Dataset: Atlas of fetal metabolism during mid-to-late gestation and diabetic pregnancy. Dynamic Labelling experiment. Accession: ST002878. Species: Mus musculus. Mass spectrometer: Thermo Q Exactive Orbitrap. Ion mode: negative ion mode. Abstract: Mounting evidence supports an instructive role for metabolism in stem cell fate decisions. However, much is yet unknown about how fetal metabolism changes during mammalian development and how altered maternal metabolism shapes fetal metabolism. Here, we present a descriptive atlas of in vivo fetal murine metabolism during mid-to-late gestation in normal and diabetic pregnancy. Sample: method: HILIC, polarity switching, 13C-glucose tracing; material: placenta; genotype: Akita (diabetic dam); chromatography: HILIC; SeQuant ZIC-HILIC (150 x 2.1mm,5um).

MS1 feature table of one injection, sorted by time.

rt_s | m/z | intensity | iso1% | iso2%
282 | 340.019 | 1.8e4 | - | -
285 | 116.049 | 1.9e5 | - | -
285 | 320.161 | 1.4e5 | - | -
285 | 171.076 | 1.4e5 | - | -
285 | 281.030 | 9.1e4 | - | -
285 | 187.084 | 9.0e4 | - | -
285 | 116.075 | 7.7e4 | - | -
285 | 128.070 | 7.2e4 | - | -
285 | 629.263 | 6.6e4 | - | -
285 | 142.065 | 5.9e4 | - | -
285 | 863.420 | 5.3e4 | - | -
285 | 159.091 | 3.9e4 | - | -
285 | 165.075 | 3.6e4 | - | -
285 | 189.076 | 3.4e4 | - | -
285 | 117.067 | 3.4e4 | - | -
285 | 333.106 | 2.5e4 | - | -
285 | 295.150 | 2.3e4 | - | -
285 | 227.103 | 2.3e4 | - | -
285 | 127.971 | 2.2e4 | - | -
285 | 240.142 | 1.9e4 | - | -
285 | 267.034 | 1.9e4 | - | -
285 | 211.108 | 1.8e4 | - | -
285 | 215.091 | 1.7e4 | - | -
288 | 173.055 | 1.9e5 | - | -
288 | 300.009 | 1.6e5 | - | -
288 | 417.088 | 1.2e5 | 14 | -
288 | 373.098 | 1.2e5 | - | -
288 | 297.004 | 1.1e5 | - | -
288 | 160.060 | 9.4e4 | - | -
288 | 118.049 | 9.1e4 | - | -
288 | 141.066 | 8.7e4 | - | -
288 | 512.184 | 8.3e4 | - | -
288 | 81.044 | 8.2e4 | - | -
288 | 612.140 | 5.8e4 | - | -
288 | 150.946 | 5.8e4 | - | -
288 | 125.034 | 5.7e4 | - | -
288 | 746.342 | 5.6e4 | - | -
288 | 278.027 | 5.2e4 | - | -
288 | 534.166 | 5.1e4 | - | -
288 | 667.219 | 4.6e4 | - | -
288 | 134.081 | 4.5e4 | - | -
288 | 846.298 | 4.4e4 | - | -
288 | 265.020 | 4.4e4 | - | -
288 | 157.097 | 4.3e4 | - | -
288 | 651.245 | 3.5e4 | - | -
288 | 450.184 | 3.5e4 | - | -
288 | 362.975 | 3.4e4 | - | -
288 | 378.949 | 3.4e4 | - | -
288 | 181.035 | 3.3e4 | - | -
288 | 156.064 | 2.8e4 | - | -
288 | 767.176 | 2.8e4 | - | -
288 | 443.122 | 2.8e4 | - | -
288 | 166.060 | 2.8e4 | - | -
288 | 216.027 | 2.5e4 | - | -
288 | 116.962 | 2.5e4 | - | -
288 | 784.298 | 2.4e4 | - | -
288 | 124.006 | 2.3e4 | - | -
288 | 266.089 | 2.1e4 | - | -
288 | 212.058 | 2.1e4 | - | -
288 | 211.082 | 2.0e4 | - | -
288 | 210.985 | 1.9e4 | - | -
288 | 223.027 | 1.6e4 | - | -
291 | 433.061 | 2.0e5 | 13 | 12
291 | 253.018 | 1.9e5 | - | -
291 | 196.027 | 1.2e5 | - | -
291 | 256.020 | 1.1e5 | - | -
291 | 377.983 | 8.2e4 | - | -
291 | 533.017 | 8.0e4 | - | -
291 | 86.023 | 7.1e4 | - | -
291 | 495.062 | 7.1e4 | - | -
291 | 550.140 | 7.0e4 | - | -
291 | 238.009 | 6.9e4 | - | -
291 | 271.994 | 6.8e4 | - | -
291 | 650.096 | 6.5e4 | - | -
291 | 113.023 | 6.1e4 | - | -
291 | 253.983 | 6.1e4 | - | -
291 | 235.120 | 5.4e4 | - | -
291 | 729.219 | 4.8e4 | - | -
291 | 252.022 | 4.6e4 | - | -
291 | 389.072 | 4.3e4 | - | -
291 | 517.043 | 4.1e4 | - | -
291 | 235.008 | 3.8e4 | - | -
291 | 634.122 | 3.8e4 | - | -
291 | 168.040 | 3.3e4 | - | -
291 | 455.044 | 3.0e4 | - | -
291 | 212.029 | 3.0e4 | - | -
291 | 173.962 | 2.9e4 | - | -
291 | 201.087 | 2.8e4 | - | -
291 | 319.150 | 2.8e4 | - | -
291 | 127.013 | 2.7e4 | - | -
291 | 173.045 | 2.5e4 | - | -
291 | 192.102 | 2.4e4 | - | -
291 | 242.004 | 2.3e4 | - | -
291 | 226.959 | 2.3e4 | - | -
291 | 328.064 | 2.3e4 | - | -
291 | 131.034 | 2.1e4 | - | -
291 | 143.045 | 2.1e4 | - | -
291 | 147.940 | 2.0e4 | - | -
291 | 184.108 | 2.0e4 | - | -
291 | 382.098 | 1.7e4 | - | -
